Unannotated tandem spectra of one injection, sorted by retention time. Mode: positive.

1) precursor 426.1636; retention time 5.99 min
m/z,I
426.1669,100
408.1537,50
380.1600,24
409.1465,14
424.1576,8
265.0916,8
362.1512,7
407.1133,7
303.1263,4
288.1044,4
381.1530,4
299.1061,4
315.1441,4
278.0840,3
122.0552,3
108.0507,3
314.0029,3
410.1874,3
110.0765,3
138.0741,3
316.1327,3
123.0422,3

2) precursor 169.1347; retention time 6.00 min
m/z,I
115.0511,100
94.0568,98
149.1037,49
98.0887,40
100.0853,39
150.1089,37
95.0534,36
96.0589,31
122.0497,29

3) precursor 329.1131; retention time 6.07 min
m/z,I
329.1125,100
313.1165,21
115.0517,2
327.1529,2
169.0754,2
310.1446,1
107.0441,1
105.0603,1
180.0648,1
294.1050,1
103.0497,1
295.0959,1
311.0974,1
314.1248,1
130.0601,1
280.1018,1
108.0738,1

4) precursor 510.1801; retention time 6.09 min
m/z,I
508.1873,100
282.1278,90
491.1906,84
261.1254,77
507.1947,71
108.0434,63
482.1747,63
493.1911,63
418.1689,61
120.0739,60
300.1175,59
313.0875,57
483.1708,57
296.0279,53
316.0742,52
278.1175,47
351.1613,46
279.0952,46
451.2305,46
398.1130,44
332.0620,44
354.1597,44

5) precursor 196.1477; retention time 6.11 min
m/z,I
98.0551,100
124.1091,64
100.0713,20
122.0721,14
154.0711,10
135.0926,10
169.1343,9
109.0726,8
97.0445,7
141.1422,7
121.0698,7
107.0568,6
112.0228,6
137.1018,6
110.0758,6
136.0920,5
99.0603,4

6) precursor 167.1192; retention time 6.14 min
m/z,I
123.0929,100
108.0523,63
121.0698,62
97.0685,46
149.1170,43
105.0498,37
152.0952,37
107.0527,34
148.0604,33
139.0456,30
94.0598,23
109.0844,21
124.0875,20
109.1507,17
120.9650,16
111.0583,14
94.9941,5

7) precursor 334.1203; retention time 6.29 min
m/z,I
270.1187,100
130.0655,53
316.1530,33
271.1205,26
332.1336,24
125.0668,21
314.1166,18
113.0334,17
116.0529,17
124.0936,12
297.1479,11
121.0627,10
110.0932,10
315.1236,9
300.0988,7
305.1339,7
306.1254,7
290.1385,7
317.1199,7
107.0716,7
96.0475,7
172.0314,7

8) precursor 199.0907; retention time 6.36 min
m/z,I
127.0520,100
128.0484,89
155.0609,73
154.0634,64
181.0766,59
129.0457,36
126.0428,33
153.0564,33
103.0487,29
146.0601,23
145.0632,16
156.0676,14
130.0592,13
115.0501,9
180.0632,8
114.0399,7
117.0579,7
101.0364,7
182.0886,6
102.0390,6
119.0517,4

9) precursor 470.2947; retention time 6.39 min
m/z,I
130.0627,100
227.1380,15
124.1098,15
114.0813,12
153.1369,10
131.0681,8
96.0410,4

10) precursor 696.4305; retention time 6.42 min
m/z,I
453.2694,100
454.2722,39
227.1467,28
181.1351,15
153.1383,11
455.2728,5
228.1484,4

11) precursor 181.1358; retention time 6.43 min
m/z,I
121.0625,100
103.0459,22
91.0478,16
94.0609,16
128.0426,14
95.0476,13
155.0682,10
102.0447,9
137.0766,8
110.0676,8
111.0878,7
122.9571,7
154.0627,7
150.0792,6
93.0635,6
125.0621,6
126.0410,6
98.1005,6
135.0513,6
127.0547,5
122.0516,5
94.9838,5

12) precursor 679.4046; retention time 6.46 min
m/z,I
453.2679,100
452.1276,35
454.2691,27
153.1305,24
227.1356,18
416.1466,17
419.0874,15
455.1657,12
435.1107,12
434.1364,11
373.0978,11
302.0849,10
323.1005,10
456.1420,10
664.1894,9
311.1085,9
451.1379,9
651.2014,8
436.1528,8
299.1329,7
148.0420,7
507.1804,7

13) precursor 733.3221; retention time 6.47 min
m/z,I
506.1809,100
507.1859,87
524.1874,28
508.1898,22
548.2116,16
525.2029,15
299.0653,11
322.0826,10
505.1810,9
281.0539,7
504.1626,7
489.1734,6
463.1298,6
364.0781,6
526.2092,5
549.2183,5

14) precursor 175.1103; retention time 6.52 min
m/z,I
103.0523,100
130.0597,83
102.0471,42
104.0444,23
117.0516,13
116.0413,11
105.0501,10
158.1029,9
119.0434,9
161.8796,5
85.0396,4

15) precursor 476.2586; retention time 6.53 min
m/z,I
120.0797,100
249.1173,96
474.1542,94
130.0352,61
91.0488,59
312.1193,47
105.0270,41
169.0776,40
459.1844,38
290.1559,37
456.1920,33
278.1145,31
461.1376,31
146.0544,28
279.1516,28
113.0272,26
381.1014,25
442.1840,24
331.0540,24
329.0790,23
114.0947,22
281.0710,22

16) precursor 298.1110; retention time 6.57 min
m/z,I
283.1073,100
280.0844,14
270.1268,13
255.1181,12
281.1007,7
107.0455,7
102.0904,6
106.0665,6
104.0468,5
296.1258,5
253.0848,5
150.0641,4
264.0856,4
167.0685,4
103.0328,4

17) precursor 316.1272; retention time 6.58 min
m/z,I
298.1187,100
123.0790,43
299.1250,20
270.1227,18
316.1303,17
132.0416,15
130.0590,10
280.0860,9
99.0526,8
253.0933,8
128.0495,7
146.0582,7
104.0500,6
300.1158,6
314.1331,6
129.0429,6
252.1092,5
118.0654,5
108.0552,4
271.1268,4
113.1023,4

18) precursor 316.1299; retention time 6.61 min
m/z,I
298.1169,100
123.0770,46
299.1177,17
270.1195,16
316.1344,14
128.0461,9
132.0415,9
253.0972,7
280.0997,7
104.0470,6
271.1207,6
156.0429,6
300.1213,5
130.0612,5
125.0643,5
281.1082,4
145.0719,4

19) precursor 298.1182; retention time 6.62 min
m/z,I
283.1066,100
298.1211,20
280.0844,18
281.1024,8
132.0489,8
265.0961,8
278.1300,7
255.1106,7
103.0434,6
253.1017,6
104.0466,5
130.0545,5
150.0579,5
156.0405,4
145.0713,4

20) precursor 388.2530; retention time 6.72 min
m/z,I
371.2196,100
386.1447,41
261.0884,16
133.0832,13
280.1026,12
372.2226,11
351.1414,10
283.1530,10
150.0402,9
326.1117,8
313.0905,8
342.1440,8
158.0670,8
281.1217,8
269.0982,7
350.1372,7
316.1255,7
368.0627,7
370.1185,7
312.1796,7
105.0781,6
276.0928,6

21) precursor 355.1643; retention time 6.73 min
m/z,I
123.0422,100
340.2569,45
337.1159,29
322.2445,15
336.1213,14
265.1146,10
111.0346,9
353.1297,9
338.1360,9
105.0380,8
266.1017,8
130.0716,8
121.0628,7
339.1160,7
109.0700,6
107.0422,6
311.1142,6
114.0897,6
277.0682,5
170.0506,5
312.0906,5
233.0810,5

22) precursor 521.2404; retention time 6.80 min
m/z,I
120.0791,100
261.1238,51
262.1267,12
121.0811,8
103.0517,5
170.0787,4

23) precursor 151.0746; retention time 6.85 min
m/z,I
91.0486,100
110.0540,88
94.0538,30
117.0632,28
127.0507,28
95.0606,23
109.0596,22
135.0898,22
119.0492,21
104.0594,18
107.0434,17

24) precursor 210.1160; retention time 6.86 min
m/z,I
151.0739,100
91.0493,98
119.0470,65
107.0462,33
95.0462,14
92.0523,13
136.0489,10
108.0543,9
115.0516,8
103.0511,5
152.0800,5
120.0591,4
118.0414,4

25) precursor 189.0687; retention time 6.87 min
m/z,I
116.0493,100
89.0325,93
134.0638,20
135.0561,17
117.0498,17
115.0424,14
172.0334,12
130.0313,11
132.0419,10
141.1467,9
144.0737,9
129.0641,9
94.0687,8
100.1171,8
157.0762,8
112.0364,8
173.0699,8
174.0421,8
102.0300,7
169.1428,7
92.0399,7
91.0463,6

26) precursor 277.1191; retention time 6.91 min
m/z,I
119.0408,100
275.1402,74
136.0697,71
110.0592,61
261.1180,51
133.0706,50
262.0944,50
108.0458,49
259.0759,47
142.0596,40
115.0481,39
117.0624,36
227.0958,33
91.0475,32
118.0764,32
153.0734,32
104.0376,30
260.0883,29
106.0288,28
120.0786,28
107.0555,26
121.0891,25

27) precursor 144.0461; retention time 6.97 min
m/z,I
113.0266,100
98.0012,63
112.0136,39
86.0509,19
126.0268,17
128.0312,15
115.0956,7

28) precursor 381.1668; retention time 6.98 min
m/z,I
364.1849,100
363.1320,54
379.1661,25
365.1860,22
105.0353,13
136.0585,9
195.0878,9
277.1177,9
261.1112,9
337.1064,8
317.1271,8
122.0686,8
312.1356,7
362.1686,7
305.0920,7
296.1123,6
130.0621,6
269.0873,6
313.6909,6
250.1004,5
348.1756,5
104.0459,5

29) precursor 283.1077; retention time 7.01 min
m/z,I
267.1096,100
283.1040,44
94.0600,12
265.1048,11
108.0414,9
122.0578,8
130.0537,6
106.0582,5
193.1012,5
268.1140,5
115.0515,4
263.1202,4

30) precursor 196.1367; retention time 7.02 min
m/z,I
122.0577,100
94.0616,74
93.0518,27
109.0554,10
123.0632,7
98.0549,6
95.0635,5
103.0380,5
118.0611,4
108.0396,4

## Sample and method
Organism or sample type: Microbacteriaceae
Acquired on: micrOTOF-Q II
Run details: medium: A1 liquid medium; material: bacterial culture extract; setting: marine, Antarctica; method: C18 reverse phase, ESI positive, micrOTOF-Q II; extract: ethyl acetate; insecticidal activity class: C
Dataset: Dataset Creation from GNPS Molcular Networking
